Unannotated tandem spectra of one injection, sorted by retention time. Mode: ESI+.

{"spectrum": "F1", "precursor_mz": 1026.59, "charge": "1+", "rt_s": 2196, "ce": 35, "mz": [394.04,507.18,552.28,586.41,618.27,620.20,636.21,654.38,699.39,704.30,716.53,722.32,731.29,749.36,767.26,862.49,1007.74,1008.67], "y": [18,19,16,29,20,17,61,20,20,16,15,26,23,100,43,42,35,68]}

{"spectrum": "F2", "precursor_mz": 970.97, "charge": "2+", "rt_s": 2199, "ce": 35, "mz": [664.34,821.46,839.90,848.62,878.51,879.48,891.16,895.98,896.72,905.18,950.45,954.15,991.59,1063.47,1120.55,1121.62,1420.69,1548.74], "y": [14,16,38,61,56,16,21,24,57,100,24,30,23,34,57,18,15,19]}

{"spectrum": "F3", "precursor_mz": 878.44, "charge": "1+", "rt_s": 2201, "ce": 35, "mz": [551.27,650.38,664.43,666.28,692.47,741.32,749.41,761.49,763.51,764.79,765.47,779.47,833.45,842.49,843.45,850.61,860.38,861.45], "y": [11,7,11,7,9,7,6,11,9,11,43,11,14,8,14,53,88,100]}

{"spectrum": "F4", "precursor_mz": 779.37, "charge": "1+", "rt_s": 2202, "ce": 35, "mz": [437.19,480.20,534.26,551.33,591.32,646.50,647.38,648.42,664.36,666.33,733.73,734.45,743.49,744.34,751.50,760.57,761.48,762.46], "y": [10,26,11,31,6,8,11,6,39,38,7,15,10,18,38,18,74,100]}

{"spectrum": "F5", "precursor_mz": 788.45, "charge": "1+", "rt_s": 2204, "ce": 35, "mz": [455.17,490.34,496.20,511.36,529.21,601.41,618.25,624.32,642.27,712.21,741.58,742.59,751.95,753.37,769.32,770.05,770.65,778.54], "y": [18,32,18,69,47,18,21,72,24,22,40,21,22,18,20,100,71,18]}

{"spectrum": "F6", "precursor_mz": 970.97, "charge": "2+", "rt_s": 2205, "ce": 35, "mz": [669.36,821.38,839.85,848.64,878.54,879.55,891.12,896.33,897.10,904.94,905.56,950.44,953.72,991.49,1063.42,1120.58,1121.59,1548.70], "y": [27,27,60,99,86,28,27,90,38,100,66,43,60,43,50,76,30,32]}

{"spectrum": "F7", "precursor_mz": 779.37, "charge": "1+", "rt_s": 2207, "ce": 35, "mz": [437.21,480.24,534.23,551.28,647.25,648.31,663.86,664.49,665.66,666.40,733.63,734.45,743.48,744.39,751.42,760.61,761.42,762.45], "y": [10,28,13,34,14,8,9,38,9,39,8,18,10,24,37,25,76,100]}

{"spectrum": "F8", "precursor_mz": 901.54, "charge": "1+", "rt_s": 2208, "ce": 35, "mz": [397.13,490.38,510.27,600.38,601.47,618.32,624.29,642.35,717.57,737.40,755.42,773.44,778.89,865.02,880.93,882.58,883.59,884.63], "y": [12,27,11,15,11,15,42,23,28,33,15,21,11,12,10,42,100,11]}

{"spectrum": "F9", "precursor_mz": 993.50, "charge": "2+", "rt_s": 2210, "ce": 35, "mz": [712.15,741.47,742.51,787.59,854.62,855.62,872.46,873.15,944.25,975.44,976.05,976.77,984.72,1015.31,1114.27,1132.32,1227.42,1245.52], "y": [39,100,24,45,39,10,7,9,9,15,16,16,7,14,23,11,17,9]}

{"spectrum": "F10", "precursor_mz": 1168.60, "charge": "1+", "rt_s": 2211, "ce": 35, "mz": [669.41,798.38,1025.44,1041.48,1051.57,1052.56,1053.75,1069.50,1110.61,1123.11,1124.36,1132.51,1133.69,1140.57,1149.16,1150.01,1150.75,1151.66], "y": [17,4,4,5,4,1,2,43,2,3,6,2,2,100,2,6,7,5]}

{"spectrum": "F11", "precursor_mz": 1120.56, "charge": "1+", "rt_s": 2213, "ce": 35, "mz": [860.42,878.50,989.39,991.70,1005.43,1007.13,1007.75,1021.59,1074.45,1075.51,1076.51,1084.57,1085.45,1090.55,1092.57,1101.67,1102.60,1103.51], "y": [7,18,18,13,12,30,30,17,8,23,8,14,12,8,45,34,100,68]}

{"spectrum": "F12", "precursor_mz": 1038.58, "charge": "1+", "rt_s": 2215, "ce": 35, "mz": [328.07,357.25,452.07,470.42,480.14,541.38,551.24,569.22,593.20,654.48,664.36,682.30,711.50,826.55,892.50,941.68,1019.49,1020.49], "y": [18,20,23,33,9,15,26,58,9,23,19,100,29,59,18,9,16,87]}

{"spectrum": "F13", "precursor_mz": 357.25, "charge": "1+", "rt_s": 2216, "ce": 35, "mz": [129.00,130.03,147.13,183.18,211.07,229.11,242.21,243.10,244.09,258.03,260.33,269.16,270.28,313.06,328.96,338.48,339.19,340.26], "y": [30,34,100,65,63,16,8,8,7,9,16,10,17,9,14,12,89,12]}

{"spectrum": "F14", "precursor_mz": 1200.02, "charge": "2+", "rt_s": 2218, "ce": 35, "mz": [721.41,925.49,942.55,982.57,1039.54,1040.79,1126.52,1143.33,1181.50,1182.43,1255.47,1330.61,1474.74,1531.70,1588.70,1589.74,1735.69,1822.73], "y": [28,16,24,18,34,25,47,23,19,100,15,24,16,25,49,25,22,15]}

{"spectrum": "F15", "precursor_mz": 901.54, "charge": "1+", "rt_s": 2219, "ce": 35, "mz": [397.24,490.37,496.24,510.22,601.47,618.41,624.30,639.31,642.22,717.46,737.40,755.48,773.53,865.19,881.92,882.89,883.63,884.62], "y": [20,35,20,21,18,19,70,18,39,55,49,20,21,24,23,100,99,22]}

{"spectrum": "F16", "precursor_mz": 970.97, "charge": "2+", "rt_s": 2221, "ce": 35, "mz": [669.44,821.42,840.13,848.42,849.09,878.36,896.04,896.67,905.17,950.45,952.63,953.52,954.30,991.56,1063.43,1120.55,1121.60,1548.76], "y": [43,19,44,56,21,62,30,56,100,28,21,47,33,31,36,62,19,20]}

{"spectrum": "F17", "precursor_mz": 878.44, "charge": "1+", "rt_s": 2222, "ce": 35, "mz": [551.29,664.38,747.43,761.36,763.57,765.31,779.57,824.09,832.71,833.46,842.38,843.44,850.01,850.62,858.07,859.23,860.31,861.38], "y": [10,8,7,9,9,43,8,11,9,10,9,10,7,42,7,37,100,67]}

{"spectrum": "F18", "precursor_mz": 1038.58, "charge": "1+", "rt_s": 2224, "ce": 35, "mz": [328.17,357.18,452.16,470.25,480.12,541.28,551.30,569.22,593.34,637.30,654.40,664.29,682.32,711.51,779.50,826.47,892.41,1020.57], "y": [17,28,22,49,12,14,23,100,19,8,28,26,63,25,14,34,10,11]}

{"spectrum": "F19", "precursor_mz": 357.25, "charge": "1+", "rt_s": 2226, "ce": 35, "mz": [129.09,130.06,147.08,183.13,193.14,211.02,229.15,242.16,244.19,252.22,258.02,260.19,270.17,321.25,328.98,339.20,340.21], "y": [32,37,100,67,1,65,13,5,2,2,4,24,14,1,3,42,1]}

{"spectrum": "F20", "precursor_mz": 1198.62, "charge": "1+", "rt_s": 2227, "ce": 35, "mz": [470.40,488.25,569.35,612.28,613.22,630.40,698.23,711.43,712.27,725.26,729.23,753.32,824.36,826.55,842.33,941.49,1180.77,1181.62], "y": [11,6,7,7,8,6,6,24,8,6,19,7,18,8,29,11,50,100]}

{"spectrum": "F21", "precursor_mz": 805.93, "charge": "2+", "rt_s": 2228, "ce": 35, "mz": [357.21,367.30,395.04,413.20,470.37,555.27,573.23,599.88,684.99,787.92,953.42,1024.34,1038.57,1123.26,1141.52,1198.62,1236.47,1254.45], "y": [41,7,8,5,20,8,8,36,7,7,7,12,100,29,18,98,27,47]}

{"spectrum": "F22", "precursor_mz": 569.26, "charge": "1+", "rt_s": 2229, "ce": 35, "mz": [213.06,258.02,312.15,328.14,337.07,339.13,357.25,399.17,408.15,427.17,436.15,452.19,462.26,470.15,480.15,523.24,541.23,551.24], "y": [9,14,7,93,7,7,77,14,15,14,12,33,15,58,69,23,62,100]}

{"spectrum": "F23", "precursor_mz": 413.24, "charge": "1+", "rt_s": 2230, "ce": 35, "mz": [143.18,170.79,189.03,225.15,239.18,243.04,248.12,266.13,282.09,284.01,300.07,350.19,367.13,368.17,384.63,385.25,395.09,396.19], "y": [9,3,23,4,4,14,7,9,10,5,34,3,67,6,20,99,100,11]}

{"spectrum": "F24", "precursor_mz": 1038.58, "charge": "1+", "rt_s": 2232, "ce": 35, "mz": [328.01,357.19,399.15,452.15,470.32,480.23,541.29,551.20,565.37,569.33,593.23,654.33,664.35,682.26,711.39,779.44,826.51,892.54], "y": [22,28,9,21,50,12,16,22,9,100,18,25,26,62,24,10,32,11]}

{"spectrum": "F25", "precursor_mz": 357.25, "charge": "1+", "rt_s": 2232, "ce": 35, "mz": [129.13,130.18,147.01,183.06,210.99,229.13,242.15,244.23,252.14,257.96,260.16,270.17,286.09,321.29,328.43,329.16,339.18,340.13], "y": [32,36,100,61,67,13,6,3,2,6,22,15,1,2,2,4,44,1]}

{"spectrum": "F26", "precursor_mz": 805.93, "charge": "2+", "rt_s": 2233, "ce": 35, "mz": [357.25,367.19,395.33,470.24,555.28,573.22,599.92,787.40,788.18,953.38,1024.58,1038.51,1123.41,1141.52,1198.05,1198.65,1236.48,1254.47], "y": [43,9,6,23,8,9,35,6,9,6,8,100,30,13,8,88,28,53]}

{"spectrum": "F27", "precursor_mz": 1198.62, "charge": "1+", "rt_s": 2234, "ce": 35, "mz": [470.25,488.14,569.29,612.34,613.27,630.24,640.14,711.47,712.29,725.29,729.37,753.46,824.34,826.55,842.37,941.66,1180.71,1181.60], "y": [10,7,7,7,8,7,7,23,6,6,18,6,20,9,28,10,46,100]}

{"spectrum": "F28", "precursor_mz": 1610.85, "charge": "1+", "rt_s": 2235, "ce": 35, "mz": [569.39,640.22,711.47,826.55,842.23,953.27,1024.41,1038.55,1042.48,1123.34,1141.44,1198.73,1236.45,1254.49,1368.81,1481.99,1574.76,1592.74], "y": [1,1,6,3,1,4,4,2,1,7,4,1,7,6,3,1,2,100]}

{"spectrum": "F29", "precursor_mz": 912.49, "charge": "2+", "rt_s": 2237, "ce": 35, "mz": [560.22,629.25,647.44,699.41,724.18,742.30,760.37,780.76,836.44,1028.59,1029.59,1046.57,1047.55,1125.76,1159.70,1246.71,1333.62,1334.66], "y": [8,6,7,10,7,5,8,7,8,5,5,100,40,4,9,9,19,10]}

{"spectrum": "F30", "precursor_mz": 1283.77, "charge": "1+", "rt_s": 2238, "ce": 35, "mz": [387.32,495.18,502.41,566.28,584.27,665.40,683.41,764.40,771.50,782.43,842.51,955.72,1066.75,1182.72,1239.76,1241.71,1265.77,1266.75], "y": [21,4,4,11,5,9,6,4,5,3,4,5,3,3,100,3,20,13]}

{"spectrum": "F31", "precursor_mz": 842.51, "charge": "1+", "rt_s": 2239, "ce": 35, "mz": [338.98,341.16,357.06,387.31,410.13,438.08,456.18,485.32,502.35,510.36,555.28,569.22,584.37,700.59,807.57,823.94,824.72,825.56], "y": [6,6,13,100,6,15,32,9,10,6,21,9,7,6,6,9,31,30]}

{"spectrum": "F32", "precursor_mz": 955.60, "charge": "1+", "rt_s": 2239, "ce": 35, "mz": [387.35,452.15,456.19,470.09,485.42,502.29,524.28,551.29,555.28,569.21,583.27,668.29,682.33,771.56,920.57,937.12,937.73,938.61], "y": [100,11,13,13,8,10,7,13,12,30,8,20,12,20,12,13,36,35]}

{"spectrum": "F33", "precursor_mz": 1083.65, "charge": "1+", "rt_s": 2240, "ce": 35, "mz": [387.32,466.15,679.51,778.44,891.54,1047.89,1048.81,1065.09,1065.74,1066.66], "y": [8,2,2,2,1,2,2,4,55,100]}

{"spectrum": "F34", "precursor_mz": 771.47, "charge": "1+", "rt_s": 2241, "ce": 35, "mz": [271.19,286.00,352.24,370.29,385.25,387.32,456.15,484.20,485.40,498.22,502.33,584.32,597.26,669.40,670.38,736.47,753.70,754.55], "y": [5,6,5,5,22,100,8,20,9,7,8,6,5,22,11,6,16,29]}

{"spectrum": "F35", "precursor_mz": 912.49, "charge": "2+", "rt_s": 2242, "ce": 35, "mz": [560.23,629.32,647.36,699.51,724.25,742.32,760.43,780.52,836.50,894.53,1028.54,1046.59,1047.63,1125.65,1159.67,1246.64,1333.68,1334.69], "y": [8,6,7,10,9,6,8,5,7,5,5,100,39,7,9,10,19,11]}

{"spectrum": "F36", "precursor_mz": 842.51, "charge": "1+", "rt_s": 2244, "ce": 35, "mz": [339.05,357.23,387.34,438.12,456.18,470.20,485.35,502.31,510.09,537.14,555.28,569.38,584.38,700.46,807.53,823.49,824.54,825.55], "y": [6,13,100,14,29,5,11,9,8,5,19,10,8,6,6,5,33,33]}

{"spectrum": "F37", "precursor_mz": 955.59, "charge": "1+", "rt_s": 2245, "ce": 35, "mz": [387.31,438.01,452.11,454.24,456.15,470.28,485.35,502.39,551.15,555.24,569.32,668.31,669.44,682.43,771.55,920.66,937.59,938.59], "y": [100,8,11,8,11,12,9,11,14,14,33,19,7,11,21,10,42,33]}

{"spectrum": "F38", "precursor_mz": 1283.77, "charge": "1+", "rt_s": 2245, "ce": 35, "mz": [387.35,495.14,502.34,566.38,584.34,665.30,683.33,764.41,771.59,842.54,897.53,955.70,1182.75,1239.81,1254.70,1265.13,1265.82,1266.78], "y": [22,4,4,10,5,12,8,5,4,4,4,5,3,100,4,4,17,14]}

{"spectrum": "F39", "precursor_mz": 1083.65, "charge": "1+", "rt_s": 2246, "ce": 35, "mz": [387.37,465.43,466.14,502.42,565.34,679.39,697.32,778.49,796.41,842.60,891.47,909.55,1005.70,1047.76,1048.72,1065.88,1066.75], "y": [10,1,2,1,1,3,1,2,1,1,2,1,1,2,3,85,100]}

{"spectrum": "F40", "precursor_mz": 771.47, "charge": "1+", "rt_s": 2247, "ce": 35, "mz": [286.05,385.14,387.40,399.17,439.21,456.39,466.07,484.18,485.36,498.16,502.31,584.40,597.23,669.38,670.42,736.46,753.49,754.49], "y": [5,16,68,3,4,4,4,12,6,5,5,6,5,100,30,5,16,24]}

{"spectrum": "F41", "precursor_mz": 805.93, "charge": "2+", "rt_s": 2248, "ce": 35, "mz": [357.25,367.16,395.19,470.33,555.23,569.35,573.19,599.95,787.43,788.30,953.34,1024.32,1038.53,1123.36,1141.41,1198.53,1236.45,1254.46], "y": [43,8,8,23,7,5,7,31,11,9,6,13,96,28,16,100,25,49]}

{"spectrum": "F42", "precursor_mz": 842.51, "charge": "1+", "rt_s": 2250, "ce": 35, "mz": [339.01,341.12,357.11,387.27,410.11,438.06,456.21,470.11,485.30,502.44,510.27,555.24,569.33,584.48,668.28,807.54,824.55,825.56], "y": [6,5,14,100,5,14,30,6,9,10,7,19,10,6,6,6,32,35]}

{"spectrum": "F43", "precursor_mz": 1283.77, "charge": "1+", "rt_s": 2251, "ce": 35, "mz": [387.32,565.68,566.33,584.41,665.32,683.49,764.47,771.46,782.42,842.55,879.46,897.41,955.64,1239.76,1254.71,1265.27,1265.92,1266.77], "y": [20,3,9,5,10,7,4,5,4,4,4,4,4,100,8,7,16,12]}

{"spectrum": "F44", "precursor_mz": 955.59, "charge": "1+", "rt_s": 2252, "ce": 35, "mz": [387.42,409.13,452.24,456.09,470.13,485.29,502.35,551.16,555.00,569.29,668.33,669.46,682.42,771.42,920.68,937.00,937.65,938.65], "y": [100,7,11,12,13,9,10,18,13,33,21,11,9,20,12,7,43,33]}

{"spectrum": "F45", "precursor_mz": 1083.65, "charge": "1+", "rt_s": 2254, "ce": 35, "mz": [367.00,387.30,465.45,466.31,502.43,565.35,679.49,771.66,778.45,796.44,842.63,891.46,1005.64,1047.69,1048.69,1065.29,1066.06,1066.78], "y": [1,11,1,1,1,1,2,1,2,1,1,2,1,2,4,13,100,100]}

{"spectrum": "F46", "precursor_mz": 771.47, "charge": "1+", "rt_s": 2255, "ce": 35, "mz": [286.15,370.31,385.24,387.29,399.18,456.19,466.15,484.26,485.46,498.09,502.26,584.40,597.31,669.41,670.43,736.39,753.57,754.46], "y": [6,4,16,76,3,4,3,16,7,7,6,5,5,100,31,5,17,25]}

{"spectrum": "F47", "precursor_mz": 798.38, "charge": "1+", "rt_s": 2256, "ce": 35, "mz": [327.06,343.29,456.26,472.44,554.41,571.47,597.46,651.51,652.43,669.38,726.39,753.47,763.41,769.84,770.45,779.65,780.49,781.40], "y": [2,3,2,2,1,2,3,2,1,100,3,3,2,2,24,4,10,11]}

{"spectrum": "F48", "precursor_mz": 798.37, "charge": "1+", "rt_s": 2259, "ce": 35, "mz": [327.16,343.23,456.22,466.27,554.45,571.44,597.42,651.39,652.34,669.39,726.42,753.45,763.40,768.47,770.42,779.72,780.48,781.42], "y": [2,4,2,2,2,2,3,2,2,100,3,3,2,1,26,4,10,12]}

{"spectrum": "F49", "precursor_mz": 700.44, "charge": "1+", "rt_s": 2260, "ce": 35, "mz": [271.09,314.15,370.39,385.17,387.36,413.25,427.22,485.46,502.30,508.14,526.36,536.22,553.30,636.38,665.42,681.33,682.45,683.50], "y": [5,16,5,9,100,9,7,7,7,5,5,4,5,10,9,4,17,26]}

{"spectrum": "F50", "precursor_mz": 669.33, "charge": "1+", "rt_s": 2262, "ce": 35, "mz": [326.32,327.20,343.30,458.39,466.31,530.20,553.25,554.38,571.41,597.41,624.40,627.39,634.42,635.33,639.33,641.32,651.53,652.41], "y": [7,12,33,7,17,5,8,15,18,100,10,5,8,9,14,17,28,35]}

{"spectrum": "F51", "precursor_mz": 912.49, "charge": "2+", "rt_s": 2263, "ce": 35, "mz": [560.09,647.22,673.22,699.36,724.15,742.23,760.33,780.69,836.41,893.35,894.19,1028.53,1046.56,1047.64,1125.66,1159.71,1246.66,1333.73], "y": [8,7,5,10,6,5,9,6,8,8,19,5,100,15,5,8,10,21]}

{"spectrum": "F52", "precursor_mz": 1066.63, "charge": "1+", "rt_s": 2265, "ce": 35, "mz": [367.14,387.41,438.31,465.40,466.22,502.45,565.14,679.49,771.48,778.47,842.68,891.44,1005.53,1021.61,1022.58,1047.51,1048.53,1049.62], "y": [30,100,13,10,52,10,35,23,15,17,10,11,9,30,10,22,85,11]}

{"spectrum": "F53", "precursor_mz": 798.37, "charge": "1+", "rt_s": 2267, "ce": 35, "mz": [327.15,343.23,456.22,554.37,571.49,597.48,651.35,652.32,669.41,726.50,753.41,754.47,762.26,763.45,770.44,779.50,780.42,781.40], "y": [2,4,2,1,2,3,3,2,100,2,4,1,1,2,28,3,13,12]}

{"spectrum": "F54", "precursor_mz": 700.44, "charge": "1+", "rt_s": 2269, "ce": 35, "mz": [271.09,314.22,352.24,370.23,385.18,387.40,413.04,427.13,485.42,502.25,508.18,553.27,636.41,664.59,665.44,681.66,682.58,683.45], "y": [5,11,4,5,7,100,9,8,7,6,5,6,7,5,8,5,17,20]}

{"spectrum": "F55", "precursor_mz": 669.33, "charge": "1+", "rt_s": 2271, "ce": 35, "mz": [327.19,343.27,458.27,466.26,530.34,553.24,554.38,571.29,597.40,624.47,627.41,634.39,635.36,639.31,641.31,650.70,651.54,652.44], "y": [13,34,7,20,6,6,20,17,100,11,8,7,9,11,18,7,23,35]}

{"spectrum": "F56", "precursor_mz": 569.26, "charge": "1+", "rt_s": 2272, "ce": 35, "mz": [213.11,258.15,328.11,357.21,399.18,408.19,427.29,436.10,452.12,462.20,470.16,480.07,523.29,524.35,533.16,541.23,550.47,551.34], "y": [7,10,75,52,12,12,10,8,30,12,54,48,19,7,8,61,13,100]}

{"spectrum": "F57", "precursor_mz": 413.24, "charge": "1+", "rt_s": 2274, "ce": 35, "mz": [189.19,195.08,248.03,266.11,282.22,283.97,300.13,314.22,367.09,368.28,369.11,370.20,377.14,384.54,385.24,394.41,395.16,396.21], "y": [7,10,20,26,7,5,10,6,27,7,14,7,6,15,100,16,85,19]}

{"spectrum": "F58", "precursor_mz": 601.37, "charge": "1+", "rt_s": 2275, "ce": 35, "mz": [175.14,271.24,314.19,352.34,357.20,358.35,370.29,387.27,470.29,471.25,472.15,485.35,567.35,582.45,583.37,584.43,591.48,592.40], "y": [5,2,2,2,5,2,3,100,3,2,3,2,1,5,14,12,16,2]}

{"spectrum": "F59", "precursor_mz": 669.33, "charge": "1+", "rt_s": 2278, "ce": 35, "mz": [326.40,327.24,343.16,457.56,458.46,466.23,553.36,554.39,571.39,597.38,624.37,627.31,634.35,635.41,639.43,641.37,651.20,652.35], "y": [5,15,32,4,5,18,5,14,17,100,10,8,7,8,9,18,21,41]}

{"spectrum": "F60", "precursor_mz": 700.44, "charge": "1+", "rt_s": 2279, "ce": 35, "mz": [271.18,314.16,352.43,385.27,387.33,413.03,427.13,485.41,502.32,508.24,536.21,553.23,554.34,636.43,665.47,681.60,682.48,683.47], "y": [5,18,5,9,100,12,8,8,7,8,4,6,4,16,8,6,18,29]}

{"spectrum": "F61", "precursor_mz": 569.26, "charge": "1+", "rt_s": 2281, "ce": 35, "mz": [258.13,328.12,339.08,357.38,399.09,408.13,427.06,436.15,452.27,462.12,470.09,480.17,523.20,524.16,533.16,541.22,550.65,551.28], "y": [12,82,8,50,12,15,15,8,33,14,69,61,27,9,11,71,26,100]}

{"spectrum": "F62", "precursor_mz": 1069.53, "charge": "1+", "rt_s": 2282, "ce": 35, "mz": [387.25,669.38,780.39,798.52,940.53,941.54,954.64,980.43,997.57,998.55,1023.75,1024.88,1025.59,1034.45,1041.56,1050.65,1051.62,1052.70], "y": [3,33,4,6,11,4,5,10,19,14,7,9,59,5,100,12,57,16]}

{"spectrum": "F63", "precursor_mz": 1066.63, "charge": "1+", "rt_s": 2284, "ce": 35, "mz": [367.12,387.26,438.10,466.18,502.32,565.05,679.44,680.40,771.58,778.36,779.36,842.56,1020.73,1021.58,1022.54,1047.77,1048.63,1049.68], "y": [35,100,20,51,11,30,20,12,15,14,10,12,9,28,12,33,74,15]}

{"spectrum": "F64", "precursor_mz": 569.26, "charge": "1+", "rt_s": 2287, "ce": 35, "mz": [213.02,258.03,328.11,357.17,399.20,408.23,427.38,436.19,452.12,454.24,462.23,470.23,480.09,523.21,533.27,541.26,550.48,551.18], "y": [9,12,68,50,11,12,8,9,29,7,12,46,50,18,7,57,18,100]}

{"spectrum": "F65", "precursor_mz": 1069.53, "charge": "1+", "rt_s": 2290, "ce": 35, "mz": [387.21,669.41,798.23,940.55,953.73,954.51,980.51,997.55,998.65,1007.51,1008.52,1023.59,1024.58,1025.56,1041.58,1050.77,1051.58,1052.60], "y": [3,31,5,11,3,4,7,15,14,3,3,6,7,56,100,11,49,11]}

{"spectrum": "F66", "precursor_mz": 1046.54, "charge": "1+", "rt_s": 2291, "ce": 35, "mz": [623.27,690.30,699.39,737.36,818.47,836.34,872.46,882.57,883.45,900.49,918.57,959.54,981.73,982.69,1011.63,1027.59,1028.55,1029.63], "y": [26,10,33,29,16,46,12,15,19,85,30,13,58,33,13,22,100,46]}

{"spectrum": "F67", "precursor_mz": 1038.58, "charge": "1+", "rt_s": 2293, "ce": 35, "mz": [328.16,357.18,452.12,470.25,480.21,541.29,551.21,569.22,593.25,654.40,664.39,682.32,711.46,779.41,826.53,892.60,1019.73,1020.68], "y": [16,29,19,50,11,15,23,100,18,25,23,65,25,13,31,10,9,11]}

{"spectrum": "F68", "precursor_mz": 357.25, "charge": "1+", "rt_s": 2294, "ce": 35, "mz": [129.07,130.06,147.10,183.15,211.07,229.06,242.13,243.08,258.07,260.17,270.24,286.08,313.11,328.38,329.15,338.58,339.22,340.13], "y": [36,35,100,65,68,13,6,4,9,23,15,5,6,6,9,11,59,4]}

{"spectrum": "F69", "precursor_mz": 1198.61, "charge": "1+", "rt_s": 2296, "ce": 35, "mz": [470.36,488.13,569.36,612.30,613.22,630.36,640.21,711.45,712.19,729.34,753.31,824.33,826.58,842.33,941.59,1052.54,1180.80,1181.62], "y": [11,7,7,9,6,7,6,23,7,19,7,18,9,29,11,6,49,100]}

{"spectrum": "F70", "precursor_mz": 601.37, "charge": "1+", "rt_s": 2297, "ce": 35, "mz": [175.16,271.20,314.09,352.36,357.30,358.29,370.29,387.31,470.50,471.38,472.15,485.23,506.95,565.23,583.09,584.41,591.40,592.10], "y": [5,3,3,3,4,2,3,100,2,2,2,2,2,2,19,12,9,6]}

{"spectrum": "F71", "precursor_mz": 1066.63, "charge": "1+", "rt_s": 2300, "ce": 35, "mz": [367.08,387.30,438.04,466.11,565.30,679.50,680.31,778.41,779.41,842.52,1020.94,1021.68,1022.63,1038.68,1043.79,1047.75,1048.65,1049.77], "y": [38,100,20,58,31,13,17,14,15,15,16,33,15,12,13,35,83,17]}

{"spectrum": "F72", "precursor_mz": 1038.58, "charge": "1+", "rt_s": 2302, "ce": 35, "mz": [328.01,357.25,399.20,452.21,470.32,480.25,541.37,551.15,569.27,593.30,654.47,664.37,682.42,711.58,779.47,826.46,892.36,1020.52], "y": [25,27,9,20,51,10,16,24,100,21,28,27,65,25,14,33,12,18]}

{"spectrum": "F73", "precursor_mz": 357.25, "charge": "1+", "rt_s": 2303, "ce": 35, "mz": [129.09,130.04,147.05,183.08,211.01,229.17,242.11,244.17,258.12,260.15,269.07,270.23,313.02,328.14,329.09,338.65,339.26,340.15], "y": [35,37,100,60,69,13,7,6,9,24,7,14,8,6,12,18,53,5]}

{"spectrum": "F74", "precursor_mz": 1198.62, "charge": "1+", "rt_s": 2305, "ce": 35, "mz": [470.41,488.27,569.36,612.44,613.31,640.40,711.47,725.32,729.36,797.40,814.41,824.36,826.47,842.26,941.65,1179.92,1180.62,1181.52], "y": [8,5,6,6,7,6,23,5,17,4,4,16,8,25,8,5,28,100]}

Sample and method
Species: Homo sapiens
Mass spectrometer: Thermo LTQ XL
Study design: In-gel proteomic characterization of pooled exercise-induced sweat to deepen coverage of the sweat protein content. Pooled sweat was separated on two SDS-PAGE gels with different loading (peptide-based vs protein-based), and gel slices were analysed.
Fraction: gel slice 6
Method: gel loaded with 175ug_Peptide
Material: sweat
Treatment: exercise on treadmill
Sample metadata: chromatography: Reversed phase; Easy-Spray PepMap 50µm x 150µm, 100Å, 2µm
Title: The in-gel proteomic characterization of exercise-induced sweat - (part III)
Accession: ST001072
